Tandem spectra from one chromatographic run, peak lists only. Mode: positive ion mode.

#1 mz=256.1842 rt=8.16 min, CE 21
strong (>30%): 256.1840
medium (5-30%): 194.0092
weak (<5%): 88.0757

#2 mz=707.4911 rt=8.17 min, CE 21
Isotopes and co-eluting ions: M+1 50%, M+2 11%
strong (>30%): 707.4896
weak (<5%): 184.0733 663.4519 607.3910 551.3267 566.5552 185.0761 495.2635

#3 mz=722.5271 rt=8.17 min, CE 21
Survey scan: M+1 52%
strong (>30%): 665.4600 609.3972 553.3350 552.3317
medium (5-30%): 608.3940 664.4562 497.2721 496.2694 203.0853
weak (<5%): 551.3278

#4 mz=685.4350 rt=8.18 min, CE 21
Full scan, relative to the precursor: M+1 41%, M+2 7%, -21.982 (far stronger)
strong (>30%): 685.4349
weak (<5%): 685.2058

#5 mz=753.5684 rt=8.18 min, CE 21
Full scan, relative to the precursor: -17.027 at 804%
strong (>30%): 753.5658 88.1120
medium (5-30%): 89.1154 363.2896 710.5167 164.0084
weak (<5%): 685.4359

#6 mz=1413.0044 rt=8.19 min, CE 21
strong (>30%): 750.5581
medium (5-30%): 663.4540 607.3899 751.5583
weak (<5%): 810.5982 551.3276

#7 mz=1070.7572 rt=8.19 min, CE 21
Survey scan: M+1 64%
strong (>30%): 663.4534 798.5413 551.3284 607.3902
medium (5-30%): 799.5411 680.4786 345.6579 635.4136 523.6880 437.3549 485.7785 301.3548 324.0780 525.7177 727.9444

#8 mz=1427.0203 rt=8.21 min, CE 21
strong (>30%): 764.5736
medium (5-30%): 810.5947 663.4524 174.1620 1190.4197 245.7781 703.2383 558.3041 576.2603 626.0991 562.8470 247.2528 229.9630

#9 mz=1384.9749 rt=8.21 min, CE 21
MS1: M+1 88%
strong (>30%): 723.5297 722.5273 663.4531
medium (5-30%): 607.3907 810.6022 664.4542 551.3275 1078.6830 777.5328 936.8719

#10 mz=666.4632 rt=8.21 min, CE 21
strong (>30%): 102.1276
medium (5-30%): 565.5659 666.4630 610.4004

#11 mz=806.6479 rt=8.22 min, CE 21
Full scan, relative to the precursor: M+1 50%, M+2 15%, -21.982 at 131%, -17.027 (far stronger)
strong (>30%): 806.6490
weak (<5%): 184.0733 417.3365 142.1590

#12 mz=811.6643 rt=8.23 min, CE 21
strong (>30%): 184.0732 793.6741 811.6735 264.2685
medium (5-30%): 631.6215 265.2719 628.5352 752.5267 146.9818 613.6110 86.0964

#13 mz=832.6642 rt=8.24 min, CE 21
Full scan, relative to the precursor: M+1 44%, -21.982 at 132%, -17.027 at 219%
strong (>30%): 832.6631

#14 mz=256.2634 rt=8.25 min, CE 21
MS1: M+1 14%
strong (>30%): 256.2632
weak (<5%): 194.0092

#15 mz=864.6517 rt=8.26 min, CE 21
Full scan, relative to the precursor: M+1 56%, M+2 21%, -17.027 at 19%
strong (>30%): 184.0732 864.6484
weak (<5%): 184.1694 202.1802

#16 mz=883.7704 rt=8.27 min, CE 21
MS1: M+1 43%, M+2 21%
strong (>30%): 264.2686 792.6700 810.6804 630.6175
medium (5-30%): 612.6049 797.5039 825.5516 282.2796 106.0001 810.5966 796.4977 525.6726 581.0150 157.0855

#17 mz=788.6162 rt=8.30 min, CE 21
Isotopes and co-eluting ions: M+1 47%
strong (>30%): 184.0731 788.6110

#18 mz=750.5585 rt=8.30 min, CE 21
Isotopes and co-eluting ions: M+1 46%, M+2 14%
strong (>30%): 88.1120 750.5585

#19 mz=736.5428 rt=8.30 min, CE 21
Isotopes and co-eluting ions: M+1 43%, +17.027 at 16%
strong (>30%): 736.5415
medium (5-30%): 607.3912 663.4536 551.3282 184.0733
weak (<5%): 495.2650 185.0764 264.2680 550.5050 160.0294 269.0810 194.9931 244.0857 278.2745

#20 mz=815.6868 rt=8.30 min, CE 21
strong (>30%): 184.0732
medium (5-30%): 185.0769

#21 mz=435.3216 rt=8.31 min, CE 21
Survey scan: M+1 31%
strong (>30%): 435.3249 144.5031 83.8497 83.3760 146.6993 190.5577 168.2076 74.2231 164.5948 110.1538 249.0635 91.5751 94.1636 75.1924 115.3309 151.7045

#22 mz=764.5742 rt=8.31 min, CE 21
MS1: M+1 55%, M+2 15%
strong (>30%): 102.1276 764.5737

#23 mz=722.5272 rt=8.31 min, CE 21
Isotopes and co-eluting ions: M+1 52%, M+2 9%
strong (>30%): 722.5266 663.4534
medium (5-30%): 607.3906 551.3282 495.2655
weak (<5%): 184.0731 664.4571 185.0764

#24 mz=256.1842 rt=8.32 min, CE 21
strong (>30%): 256.1840
medium (5-30%): 194.0093

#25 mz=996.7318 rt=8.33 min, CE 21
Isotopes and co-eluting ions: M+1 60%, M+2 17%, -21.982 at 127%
strong (>30%): 996.7315

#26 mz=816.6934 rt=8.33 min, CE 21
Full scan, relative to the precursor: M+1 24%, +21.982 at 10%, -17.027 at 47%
strong (>30%): 184.0732 816.6968
medium (5-30%): 185.0768 186.0776
weak (<5%): 631.5641

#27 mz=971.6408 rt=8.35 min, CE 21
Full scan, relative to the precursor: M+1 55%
strong (>30%): 835.6663 971.6418 776.5925 652.5995
medium (5-30%): 836.6758 777.5986 653.6057
weak (<5%): 146.9816

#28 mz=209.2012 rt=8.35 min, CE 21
strong (>30%): 209.2011
weak (<5%): 149.0232 167.0340

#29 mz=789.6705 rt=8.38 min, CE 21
strong (>30%): 184.0732
medium (5-30%): 185.0770

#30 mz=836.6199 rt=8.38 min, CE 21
strong (>30%): 777.5972 653.6033
medium (5-30%): 652.5994 776.5926 146.9817 184.0733

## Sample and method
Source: Homo sapiens; human cytomegalovirus
Instrument: Thermo Orbitrap Exploris 240
Preparation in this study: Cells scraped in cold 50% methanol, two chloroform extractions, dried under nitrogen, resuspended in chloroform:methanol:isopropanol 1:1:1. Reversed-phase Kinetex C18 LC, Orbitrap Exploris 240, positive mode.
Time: 72 hours post infection
Method: positive mode, reversed phase C18
Dose: 100 ug/mL
Treatment: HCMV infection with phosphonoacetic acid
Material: cultured primary fibroblast cells
Strain: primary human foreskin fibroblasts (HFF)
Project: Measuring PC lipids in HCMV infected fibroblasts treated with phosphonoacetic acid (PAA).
